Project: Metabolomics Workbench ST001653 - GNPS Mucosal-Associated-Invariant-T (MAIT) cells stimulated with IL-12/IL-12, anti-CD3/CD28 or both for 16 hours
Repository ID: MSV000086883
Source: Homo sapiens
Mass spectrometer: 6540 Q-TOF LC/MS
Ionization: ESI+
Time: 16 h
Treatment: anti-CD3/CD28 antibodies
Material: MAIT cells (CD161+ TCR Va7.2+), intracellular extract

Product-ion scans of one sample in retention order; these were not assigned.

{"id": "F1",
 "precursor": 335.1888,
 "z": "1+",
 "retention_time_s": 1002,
 "peakList": [[80.0065, 130], [80.0228, 973], [80.0594, 49], [103.0077, 125], [108.0305, 85], [125.0956, 449], [126.0477, 671], [150.0591, 999], [150.1105, 44], [155.8297, 103], [195.0664, 497], [195.1198, 29], [235.0927, 999], [241.1932, 165], [265.1360, 175], [276.8892, 542], [276.9632, 32], [279.2415, 313], [290.1320, 318], [305.1314, 832], [305.2149, 351], [305.7136, 121], [323.6527, 65]]}

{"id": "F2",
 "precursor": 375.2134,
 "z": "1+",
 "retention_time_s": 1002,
 "peakList": [[60.9708, 31], [90.9771, 186], [152.0570, 40], [161.0562, 240], [161.1025, 11], [166.2162, 39], [169.1083, 68], [218.9607, 68], [271.1248, 141], [281.7313, 24], [291.9243, 56], [293.0801, 13], [312.1565, 184], [346.2053, 152], [358.3121, 403], [358.4116, 18], [359.2986, 12], [375.2127, 999]]}

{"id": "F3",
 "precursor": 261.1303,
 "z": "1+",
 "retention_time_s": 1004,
 "peakList": [[62.9821, 368], [63.0094, 33], [75.0417, 16], [93.9727, 97], [93.9949, 14], [94.0631, 77], [113.9618, 45], [120.0578, 17], [134.0967, 68], [161.1022, 359], [161.1340, 54], [201.2050, 59], [203.1046, 67], [212.1794, 39], [226.1858, 19], [246.2186, 378], [246.2620, 41], [246.3009, 23], [261.1290, 999]]}

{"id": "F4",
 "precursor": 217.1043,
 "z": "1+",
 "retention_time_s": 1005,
 "peakList": [[82.0162, 543], [82.9436, 999], [82.9695, 119], [82.9838, 58], [106.0625, 639], [106.0842, 90], [116.9464, 239], [186.1052, 752], [217.1005, 473]]}

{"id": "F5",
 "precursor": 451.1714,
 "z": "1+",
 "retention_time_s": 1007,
 "peakList": [[66.0541, 42], [89.0593, 33], [124.0566, 89], [140.9809, 68], [165.0878, 26], [171.1003, 76], [183.0947, 22], [196.0620, 36], [203.9071, 64], [233.1517, 26], [252.1231, 57], [277.1385, 75], [279.1545, 80], [280.7103, 49], [287.1602, 60], [321.1358, 63], [321.1635, 55], [331.3096, 40], [334.8574, 26], [377.2303, 57], [377.8134, 60], [380.1785, 18], [381.1807, 112], [382.1888, 62], [383.7983, 27], [421.2547, 40], [432.6880, 39], [451.1703, 999]]}

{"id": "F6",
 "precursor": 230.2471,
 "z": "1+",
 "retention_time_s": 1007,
 "peakList": [[69.0681, 202], [69.0831, 45], [71.0841, 97], [80.9459, 129], [85.0996, 278], [97.0682, 33], [100.0758, 287], [100.0954, 55], [132.0998, 334], [139.1676, 32], [151.1960, 32], [183.0668, 123], [200.0642, 291], [200.1322, 17], [201.9835, 104], [205.8237, 17], [206.0849, 56], [230.2487, 999]]}

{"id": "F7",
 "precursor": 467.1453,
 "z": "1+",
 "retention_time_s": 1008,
 "peakList": [[80.9459, 108], [90.9747, 513], [129.0561, 557], [133.0601, 335], [167.0658, 151], [181.9810, 356], [184.8885, 295], [189.0589, 399], [193.0631, 800], [220.2575, 138], [221.9676, 351], [262.9193, 539], [264.9595, 104], [269.0966, 420], [319.1125, 690], [323.1414, 107], [337.9573, 398], [347.1341, 165], [350.1997, 451], [365.1551, 109], [385.2894, 999], [385.3477, 101], [387.6913, 189], [393.1845, 571], [393.2673, 264], [401.8180, 204], [414.2236, 348], [467.1453, 892]]}

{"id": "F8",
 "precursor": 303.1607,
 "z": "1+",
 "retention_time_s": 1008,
 "peakList": [[60.0429, 917], [69.0692, 772], [97.0223, 527], [121.0620, 999], [121.0927, 90], [121.1198, 55], [132.0382, 188], [147.0268, 427], [168.8647, 929], [168.9406, 43], [179.8611, 380], [179.8871, 64], [211.0220, 302], [217.1514, 81], [231.2252, 144], [260.1348, 540], [268.1526, 122], [283.1762, 103]]}

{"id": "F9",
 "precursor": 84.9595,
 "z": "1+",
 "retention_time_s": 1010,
 "peakList": [[70.1769, 319], [80.4767, 825], [84.9572, 999]]}

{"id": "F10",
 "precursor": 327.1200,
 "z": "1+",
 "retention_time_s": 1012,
 "peakList": [[80.0100, 933], [87.0427, 608], [87.0770, 59], [111.1381, 180], [115.0542, 469], [174.9719, 203], [180.8660, 386], [197.1121, 999], [197.1713, 72], [205.8287, 99], [234.9046, 85], [237.2197, 339], [252.9131, 328], [252.9311, 100], [254.1989, 47], [258.8936, 64], [261.1396, 444], [261.1696, 101], [283.1421, 853], [320.8161, 397], [320.8613, 73], [321.7326, 456], [321.7711, 81], [325.1631, 532]]}

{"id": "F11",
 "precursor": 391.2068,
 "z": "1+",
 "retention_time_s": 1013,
 "peakList": [[81.0716, 7], [83.0080, 32], [139.0337, 37], [152.9917, 21], [208.9361, 26], [216.1420, 43], [219.0552, 29], [250.1805, 23], [254.9197, 14], [257.1099, 45], [271.2362, 17], [275.1605, 33], [290.2385, 47], [290.9497, 14], [319.1830, 18], [325.1343, 19], [326.2768, 18], [333.1930, 39], [345.0918, 32], [346.3078, 14], [353.2299, 21], [360.2188, 58], [375.2114, 11], [391.2085, 999]]}

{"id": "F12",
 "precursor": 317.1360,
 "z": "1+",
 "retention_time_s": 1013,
 "peakList": [[81.0774, 21], [88.0745, 330], [90.9763, 151], [91.0728, 20], [106.9065, 27], [161.0288, 59], [218.2179, 22], [218.7890, 26], [228.9425, 21], [234.0861, 157], [234.1258, 22], [234.8462, 38], [256.2628, 999], [257.2682, 196], [275.2798, 87], [282.8874, 99]]}

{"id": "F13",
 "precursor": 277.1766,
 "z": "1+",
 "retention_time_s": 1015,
 "peakList": [[80.9462, 320], [153.9552, 692], [190.9191, 532], [193.0873, 95], [201.0483, 431], [201.0787, 86], [201.1290, 18], [203.0995, 65], [224.1612, 104], [236.0313, 77], [277.1782, 999]]}

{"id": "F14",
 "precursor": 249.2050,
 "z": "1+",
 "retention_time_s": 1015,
 "peakList": [[67.0552, 447], [67.0851, 81], [80.9458, 348], [94.9709, 999], [111.0794, 207], [156.9512, 95], [159.1149, 920], [159.1625, 67], [159.1873, 31], [162.9190, 421], [169.0889, 361], [174.0597, 504], [220.8791, 80], [239.1521, 37]]}

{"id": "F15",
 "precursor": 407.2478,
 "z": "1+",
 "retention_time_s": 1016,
 "peakList": [[60.0799, 999], [71.0838, 375], [80.9479, 588], [91.0496, 417], [123.0393, 742], [163.0327, 473], [170.9901, 838], [179.0660, 640], [191.1022, 349], [205.0818, 478], [206.1568, 237], [211.0960, 414], [225.2537, 256], [233.0663, 511], [244.1371, 638], [277.1306, 317], [301.0810, 446], [306.2390, 262], [319.1850, 849], [320.2207, 388], [322.1646, 277], [329.7973, 469], [334.2017, 381], [347.2162, 293], [350.2856, 718], [362.1252, 334], [363.2071, 303], [391.2423, 829]]}

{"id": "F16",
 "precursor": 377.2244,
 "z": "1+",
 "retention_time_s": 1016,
 "peakList": [[107.0867, 138], [109.0650, 128], [109.0954, 14], [109.1121, 8], [111.1397, 32], [136.0751, 130], [162.0659, 213], [169.9877, 173], [170.0264, 20], [170.0552, 8], [252.8860, 15], [273.0752, 29], [279.1230, 98], [291.1881, 69], [291.9955, 58], [312.1781, 38], [328.9313, 12], [334.1950, 107], [334.2341, 22], [345.2002, 184], [347.2179, 199], [347.2637, 28], [349.1009, 35], [353.0577, 12], [377.2271, 999]]}

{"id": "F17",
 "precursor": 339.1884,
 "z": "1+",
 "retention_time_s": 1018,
 "peakList": [[62.9792, 786], [62.9949, 105], [82.9453, 285], [85.0747, 977], [85.1207, 79], [90.9772, 551], [90.9934, 85], [91.0064, 111], [96.1139, 145], [121.0995, 498], [123.1158, 661], [123.1616, 98], [123.9311, 181], [127.0337, 325], [169.0473, 999], [178.1656, 356], [221.0773, 828], [223.1055, 701], [248.7756, 222], [255.9621, 955], [256.0160, 72], [265.1683, 596], [267.1168, 172], [281.0970, 709], [303.1338, 183], [307.1809, 399], [321.2013, 208], [323.1870, 936]]}

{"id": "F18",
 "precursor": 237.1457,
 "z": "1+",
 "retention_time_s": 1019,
 "peakList": [[84.9599, 999], [107.0833, 805], [122.9515, 429], [122.9995, 22], [125.0266, 470], [125.0483, 81], [130.0632, 543], [130.1242, 26], [162.1323, 239], [173.1033, 103], [174.1101, 36], [223.0571, 208]]}

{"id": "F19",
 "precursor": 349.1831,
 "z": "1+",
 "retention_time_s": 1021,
 "peakList": [[69.0311, 186], [69.0545, 16], [80.0209, 74], [90.9735, 70], [93.0682, 234], [93.0995, 25], [120.0416, 115], [129.0181, 93], [151.0939, 50], [165.0510, 123], [165.0887, 12], [179.0637, 42], [187.1083, 37], [192.1482, 75], [192.1771, 19], [205.0493, 151], [205.1111, 11], [213.1044, 38], [213.1294, 13], [236.9316, 52], [240.2341, 65], [291.1862, 60], [291.2173, 11], [292.2081, 90], [319.2798, 34], [334.2015, 34], [337.8883, 12], [349.1865, 999]]}

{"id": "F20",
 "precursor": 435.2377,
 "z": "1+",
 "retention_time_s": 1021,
 "peakList": [[90.9760, 55], [134.0655, 39], [138.0373, 44], [184.8832, 49], [217.1152, 48], [221.1484, 62], [236.2130, 37], [246.1543, 153], [250.0688, 112], [251.1252, 145], [263.1647, 88], [275.0572, 32], [283.7611, 36], [321.8812, 90], [323.8841, 17], [332.2541, 121], [337.1217, 44], [350.6823, 19], [357.1022, 96], [360.2467, 36], [364.0017, 90], [367.2597, 112], [378.1943, 90], [379.2028, 19], [390.1902, 23], [394.0490, 22], [419.1411, 16], [435.2340, 999]]}

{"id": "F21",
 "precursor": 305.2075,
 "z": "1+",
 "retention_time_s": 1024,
 "peakList": [[90.9755, 47], [100.9999, 70], [102.0387, 17], [110.8963, 23], [121.0972, 40], [168.0806, 44], [188.2033, 9], [205.0829, 53], [213.0422, 20], [222.2006, 8], [233.2500, 8], [235.1275, 36], [273.1082, 65], [273.1386, 75], [289.1146, 65], [289.1368, 59], [296.7590, 21], [305.2068, 999]]}

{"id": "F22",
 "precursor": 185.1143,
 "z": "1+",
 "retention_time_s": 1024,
 "peakList": [[74.0963, 699], [75.0975, 195], [98.9632, 95], [100.9570, 100], [112.1285, 37], [130.1595, 999], [131.1610, 211], [138.9763, 100], [160.9917, 189], [176.0103, 149], [176.0452, 21]]}

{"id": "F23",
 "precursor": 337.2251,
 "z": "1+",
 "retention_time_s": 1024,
 "peakList": [[67.0280, 22], [85.0640, 229], [130.1185, 149], [142.9386, 169], [181.0859, 136], [181.1197, 110], [188.1533, 211], [201.8583, 169], [213.1297, 174], [213.1703, 27], [217.7562, 52], [219.1387, 401], [219.2008, 31], [225.2068, 74], [260.7245, 33], [264.8949, 38], [279.2317, 35], [281.1721, 96], [282.1285, 25], [291.8176, 91], [294.0150, 81], [297.0952, 76], [305.2068, 999], [306.2097, 364], [324.3037, 39]]}

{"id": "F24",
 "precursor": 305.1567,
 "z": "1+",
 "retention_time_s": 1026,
 "peakList": [[107.0834, 24], [113.0850, 19], [152.9451, 16], [161.0948, 45], [193.0229, 24], [199.8306, 10], [206.1182, 55], [229.2267, 24], [233.1486, 22], [244.2242, 20], [253.9755, 23], [259.8575, 21], [261.7186, 10], [275.1204, 74], [275.7759, 10], [276.6969, 8], [287.1981, 37], [305.1560, 999]]}

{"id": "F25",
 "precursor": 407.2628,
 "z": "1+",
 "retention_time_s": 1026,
 "peakList": [[60.0813, 310], [80.9444, 164], [111.0393, 97], [138.9253, 253], [143.1523, 90], [151.0696, 222], [204.9522, 352], [208.9314, 341], [212.1033, 82], [212.9014, 230], [223.0950, 359], [228.8802, 180], [235.0914, 317], [239.0857, 210], [254.9547, 195], [263.2847, 133], [282.9015, 295], [291.8484, 330], [309.0423, 298], [321.1592, 104], [325.0828, 129], [334.1581, 250], [341.1283, 194], [354.1508, 82], [377.2022, 137], [377.2296, 999], [389.2692, 228], [405.4255, 71]]}

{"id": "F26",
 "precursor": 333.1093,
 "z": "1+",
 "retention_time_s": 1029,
 "peakList": [[98.9799, 190], [149.0920, 522], [153.0493, 401], [165.1287, 993], [165.1938, 55], [176.0670, 698], [177.0828, 408], [179.0690, 374], [187.1160, 193], [199.0260, 396], [231.2651, 361], [235.1290, 372], [251.1582, 320], [258.1761, 800], [258.2591, 51], [273.1452, 999], [277.1731, 327], [287.1522, 794], [287.1955, 59], [287.2236, 79], [294.1643, 497], [304.1421, 103]]}

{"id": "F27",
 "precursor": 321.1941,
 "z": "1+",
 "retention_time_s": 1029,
 "peakList": [[81.0696, 999], [81.1088, 31], [111.8497, 170], [129.9858, 390], [130.0149, 39], [134.9503, 521], [134.9761, 78], [137.0928, 781], [137.1272, 45], [185.8882, 545], [205.1211, 317], [217.0463, 438], [233.0686, 217], [233.1007, 34], [236.0980, 721], [263.1629, 972], [263.2033, 101], [263.2530, 50], [303.1523, 589], [303.2185, 29], [304.1838, 272], [318.3467, 137]]}

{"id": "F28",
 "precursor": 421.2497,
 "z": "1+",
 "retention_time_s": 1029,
 "peakList": [[90.0641, 424], [90.9769, 999], [96.9213, 296], [122.1040, 250], [133.0825, 594], [139.0357, 393], [177.0965, 123], [195.0966, 111], [220.9320, 320], [247.1272, 132], [249.1081, 470], [261.9102, 245], [305.1728, 275], [306.1169, 448], [306.1741, 215], [321.0901, 381], [322.1689, 572], [347.1822, 391], [355.1488, 144], [363.2108, 380], [378.1963, 295], [391.2452, 880], [395.1901, 117], [403.3280, 202], [404.2565, 120], [404.8384, 229], [405.2207, 233], [405.2535, 273]]}

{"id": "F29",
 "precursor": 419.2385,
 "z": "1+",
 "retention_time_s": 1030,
 "peakList": [[80.9476, 493], [90.9771, 548], [91.0814, 47], [121.0625, 106], [133.0985, 572], [166.0925, 197], [173.0735, 257], [184.9742, 69], [263.1006, 652], [316.2610, 395], [319.1139, 196], [326.0243, 248], [336.1447, 36], [341.2627, 72], [350.9828, 215], [358.0872, 237], [361.1945, 370], [361.2433, 53], [374.2026, 230], [376.8213, 68], [387.2098, 350], [403.2359, 96], [403.7321, 43], [406.0772, 72], [415.3015, 259], [419.2403, 999]]}

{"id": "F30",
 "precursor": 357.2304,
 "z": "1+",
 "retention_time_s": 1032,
 "peakList": [[90.9765, 194], [91.0101, 9], [123.0407, 73], [141.0510, 77], [183.0766, 73], [184.8922, 84], [186.2193, 82], [201.1507, 12], [211.0169, 17], [220.9331, 67], [230.8692, 18], [233.9052, 84], [233.9406, 14], [240.2303, 122], [243.8848, 77], [244.2528, 14], [249.1443, 68], [256.2273, 29], [266.1370, 83], [270.1790, 80], [295.1738, 62], [297.2878, 34], [307.1523, 47], [312.8799, 33], [313.1681, 92], [313.2167, 10], [314.1718, 24], [357.2326, 999]]}

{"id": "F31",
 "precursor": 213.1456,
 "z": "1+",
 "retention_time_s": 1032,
 "peakList": [[83.0868, 863], [84.8753, 584], [85.1016, 985], [141.9326, 934], [141.9725, 63], [143.9727, 999], [144.1442, 176], [171.0898, 186], [182.1199, 529], [194.9853, 407]]}

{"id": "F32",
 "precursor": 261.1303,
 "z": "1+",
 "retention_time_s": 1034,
 "peakList": [[64.9765, 43], [80.9464, 70], [109.8759, 152], [109.9052, 23], [109.9208, 9], [113.0969, 46], [116.0706, 18], [152.1326, 67], [168.8641, 17], [169.0223, 9], [175.0386, 61], [191.0373, 44], [234.1142, 31], [261.1289, 999]]}

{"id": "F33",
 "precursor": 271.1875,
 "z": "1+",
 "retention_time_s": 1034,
 "peakList": [[82.9000, 112], [98.9594, 281], [98.9925, 32], [107.9638, 203], [107.9920, 16], [116.9899, 91], [123.0770, 336], [125.0769, 220], [125.1152, 16], [130.0761, 517], [130.1095, 33], [174.0541, 461], [174.1307, 29], [190.0244, 602], [190.0882, 31], [212.2353, 585], [254.2421, 390], [267.1794, 156], [271.1848, 999]]}

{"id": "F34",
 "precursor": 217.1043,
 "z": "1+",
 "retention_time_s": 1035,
 "peakList": [[80.9488, 675], [84.0801, 998], [90.9756, 517], [90.9998, 45], [111.0433, 333], [118.9892, 999], [119.0333, 51], [120.0739, 595], [134.9110, 335], [134.9320, 84], [142.9085, 479], [143.0832, 359], [155.0680, 941], [155.0938, 118], [166.9906, 369], [187.1467, 287], [189.1613, 138], [192.7755, 236], [217.1008, 870]]}

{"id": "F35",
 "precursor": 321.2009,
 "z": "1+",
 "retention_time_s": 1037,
 "peakList": [[70.9782, 148], [70.9997, 23], [80.9468, 30], [140.9685, 82], [149.0938, 83], [173.1295, 124], [180.9354, 9], [189.0421, 186], [189.1030, 6], [194.1131, 107], [204.9017, 47], [221.0702, 42], [234.0696, 49], [259.9021, 15], [260.2061, 9], [265.1899, 105], [265.2492, 7], [277.0925, 86], [297.3549, 8], [321.2040, 999]]}

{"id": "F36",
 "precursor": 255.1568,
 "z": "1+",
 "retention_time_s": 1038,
 "peakList": [[81.0700, 372], [81.1150, 24], [84.9578, 577], [85.1018, 228], [98.0971, 999], [120.0018, 257], [123.0536, 114], [137.0787, 190], [138.9534, 525], [149.9281, 72], [166.8586, 264], [168.0698, 186], [168.1234, 35], [172.2014, 32], [173.2036, 598], [175.1103, 282], [198.2236, 157]]}

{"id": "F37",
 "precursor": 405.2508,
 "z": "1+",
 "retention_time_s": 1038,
 "peakList": [[90.9763, 222], [136.9189, 902], [136.9525, 96], [145.9583, 462], [175.0519, 200], [193.0026, 130], [193.9527, 105], [211.0913, 883], [251.1259, 391], [261.0674, 117], [263.9590, 142], [274.0969, 670], [282.0807, 599], [291.1549, 120], [311.0436, 607], [314.9753, 674], [322.6831, 102], [339.1512, 686], [343.9227, 144], [361.6534, 165], [365.1435, 570], [370.1784, 91], [375.2448, 561], [377.2270, 249], [387.2460, 385], [389.2591, 999], [390.2689, 613], [391.2410, 538]]}

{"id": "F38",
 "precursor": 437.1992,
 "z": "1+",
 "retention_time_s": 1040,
 "peakList": [[90.9782, 901], [110.0685, 271], [111.0393, 679], [163.0714, 999], [164.0814, 571], [167.0653, 320], [224.0154, 381], [251.0383, 374], [277.0971, 219], [290.7278, 265], [301.0382, 178], [301.9722, 189], [303.1092, 434], [303.7604, 168], [310.9200, 802], [318.7975, 237], [321.0368, 233], [321.7812, 146], [332.2762, 159], [343.1844, 129], [353.1035, 192], [371.1624, 218], [390.1959, 261], [392.1919, 325], [393.2174, 288], [405.1833, 611], [405.2451, 414], [424.8898, 980]]}

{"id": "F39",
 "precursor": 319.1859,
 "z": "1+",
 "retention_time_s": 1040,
 "peakList": [[72.0824, 448], [95.0178, 999], [95.0561, 75], [113.0942, 97], [122.9317, 132], [145.0156, 472], [149.0248, 885], [149.0758, 26], [149.0942, 46], [159.1961, 76], [184.2060, 409], [184.2349, 66], [184.8835, 258], [213.9892, 264], [232.8370, 748], [232.9255, 30], [261.1382, 502], [265.8503, 56], [285.1071, 517], [285.1411, 55], [289.1372, 129], [292.1573, 79], [296.7709, 85], [319.1826, 323]]}

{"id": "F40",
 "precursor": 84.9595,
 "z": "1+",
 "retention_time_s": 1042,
 "peakList": [[60.5487, 214], [62.1884, 88], [84.9594, 999]]}

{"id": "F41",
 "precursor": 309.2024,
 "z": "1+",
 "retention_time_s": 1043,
 "peakList": [[66.0067, 23], [80.9450, 397], [83.0854, 204], [95.0499, 290], [123.0390, 713], [123.0844, 32], [135.0472, 73], [142.9379, 172], [177.0625, 51], [189.8610, 245], [189.8882, 49], [207.0990, 277], [209.0497, 32], [209.1174, 999], [209.2015, 26], [243.1528, 155], [245.1528, 264], [245.7865, 52], [247.1668, 281], [251.0544, 238], [277.1446, 60], [277.1737, 511], [278.1790, 146], [279.1561, 38], [295.7176, 24]]}

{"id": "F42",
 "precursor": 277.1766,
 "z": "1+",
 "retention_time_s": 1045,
 "peakList": [[80.9476, 919], [82.9436, 619], [83.0472, 213], [84.9586, 999], [121.0264, 993], [121.0515, 145], [123.9544, 155], [143.0873, 387], [145.0159, 933], [145.0513, 98], [145.0651, 104], [149.0192, 404], [151.0747, 987], [151.1125, 80], [160.0879, 54], [164.9286, 256], [170.9410, 220], [179.9501, 320], [191.0695, 254], [193.1242, 910], [206.1174, 360], [207.1869, 725], [207.2336, 63], [219.1355, 777], [219.1853, 52], [232.1628, 530], [235.1609, 179], [245.1504, 722]]}

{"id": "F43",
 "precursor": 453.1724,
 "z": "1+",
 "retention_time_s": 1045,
 "peakList": [[81.0256, 903], [83.9352, 75], [90.9761, 999], [94.0736, 613], [149.0923, 353], [183.0593, 317], [183.0791, 87], [273.1431, 246], [273.7960, 512], [276.9414, 609], [282.9035, 533], [285.0993, 168], [295.1438, 289], [295.1609, 126], [299.0131, 75], [314.8452, 211], [321.1641, 533], [326.0479, 174], [338.8592, 322], [353.3946, 89], [363.7787, 400], [366.1402, 166], [376.8153, 600], [387.1336, 393], [395.3233, 504], [410.1695, 130], [417.0173, 697], [424.1301, 738]]}

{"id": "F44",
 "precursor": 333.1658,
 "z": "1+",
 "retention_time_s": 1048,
 "peakList": [[66.0101, 53], [90.9746, 763], [91.0026, 105], [108.0546, 422], [108.0836, 29], [111.0144, 452], [111.0603, 27], [169.1181, 116], [203.1019, 434], [203.2513, 39], [209.8219, 96], [215.0539, 285], [215.0998, 26], [233.0757, 267], [278.1063, 143], [279.0775, 244], [288.1624, 159], [291.1646, 88], [300.9443, 35], [302.1795, 281], [302.2219, 36], [303.1900, 721], [315.1469, 32], [333.1623, 999]]}

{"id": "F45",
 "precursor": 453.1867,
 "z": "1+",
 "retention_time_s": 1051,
 "peakList": [[78.0883, 12], [80.9455, 36], [80.9646, 9], [85.9991, 15], [86.1101, 11], [97.9477, 6], [137.0548, 20], [165.0619, 38], [184.8882, 13], [188.8909, 35], [298.8963, 11], [317.1706, 74], [324.8372, 46], [394.7717, 18], [396.2894, 33], [400.2847, 25], [419.4003, 21], [420.4212, 10], [428.9669, 12], [438.2784, 36], [447.1147, 41], [453.1854, 999]]}

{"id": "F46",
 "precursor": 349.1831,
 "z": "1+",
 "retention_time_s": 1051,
 "peakList": [[73.0645, 76], [80.0233, 35], [80.0338, 18], [82.9437, 22], [136.0589, 74], [201.0826, 40], [201.1255, 5], [213.0112, 13], [236.2077, 12], [268.8317, 13], [312.3254, 64], [314.2067, 27], [318.2115, 31], [319.1899, 34], [336.8147, 13], [338.9380, 42], [338.9565, 21], [349.1809, 999]]}

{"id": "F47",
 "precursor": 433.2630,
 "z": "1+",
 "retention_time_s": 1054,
 "peakList": [[123.0630, 210], [135.0289, 60], [155.0701, 141], [162.0596, 312], [184.1798, 275], [193.0909, 68], [195.8473, 44], [201.1215, 64], [209.1110, 58], [210.0890, 52], [215.0424, 85], [261.1317, 140], [262.2159, 405], [263.1628, 50], [263.2150, 203], [307.2722, 276], [313.1826, 65], [315.1594, 65], [319.8340, 135], [346.7923, 72], [365.2763, 999], [365.7249, 44], [365.7907, 50], [366.2805, 121], [386.2320, 76], [401.2240, 187], [401.7574, 85], [417.4527, 83]]}

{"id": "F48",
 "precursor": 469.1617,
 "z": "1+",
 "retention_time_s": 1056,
 "peakList": [[64.0861, 39], [70.0647, 436], [70.0930, 33], [90.9300, 67], [90.9763, 190], [133.0226, 512], [152.0828, 146], [173.2232, 108], [193.0925, 587], [193.1323, 42], [265.0174, 108], [289.9254, 338], [297.2211, 109], [298.6943, 60], [311.1830, 999], [311.2529, 33], [319.1142, 808], [319.1928, 52], [334.9163, 668], [335.8615, 63], [355.6577, 61], [363.2173, 370], [365.2782, 368], [393.2601, 355], [431.0131, 159], [432.2849, 130], [435.3151, 489], [451.2320, 94]]}

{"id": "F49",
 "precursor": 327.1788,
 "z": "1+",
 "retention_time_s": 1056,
 "peakList": [[98.9835, 115], [99.0283, 6], [118.0838, 59], [123.0783, 115], [123.1230, 7], [133.0834, 93], [142.9351, 122], [253.1405, 53], [254.1408, 79], [296.2927, 88], [297.1608, 33], [301.1799, 60], [327.1804, 999]]}

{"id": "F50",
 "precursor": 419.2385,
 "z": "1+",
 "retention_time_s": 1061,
 "peakList": [[90.9755, 36], [120.9935, 15], [123.0383, 48], [123.0684, 7], [139.0610, 8], [158.9610, 12], [219.1361, 34], [245.1468, 16], [259.0909, 17], [264.9604, 13], [271.8800, 9], [281.8455, 27], [291.1530, 22], [305.8648, 28], [317.8468, 33], [318.2740, 20], [321.1655, 6], [332.8616, 16], [351.2114, 28], [359.0396, 14], [359.2146, 6], [362.1984, 12], [389.2263, 13], [389.2626, 35], [390.0851, 12], [395.4724, 9], [404.2459, 30], [419.2385, 999]]}

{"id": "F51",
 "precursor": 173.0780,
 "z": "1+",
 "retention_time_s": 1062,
 "peakList": [[66.9836, 163], [78.1011, 53], [85.9437, 226], [90.8997, 227], [96.9598, 176], [146.0835, 999], [153.0194, 87]]}
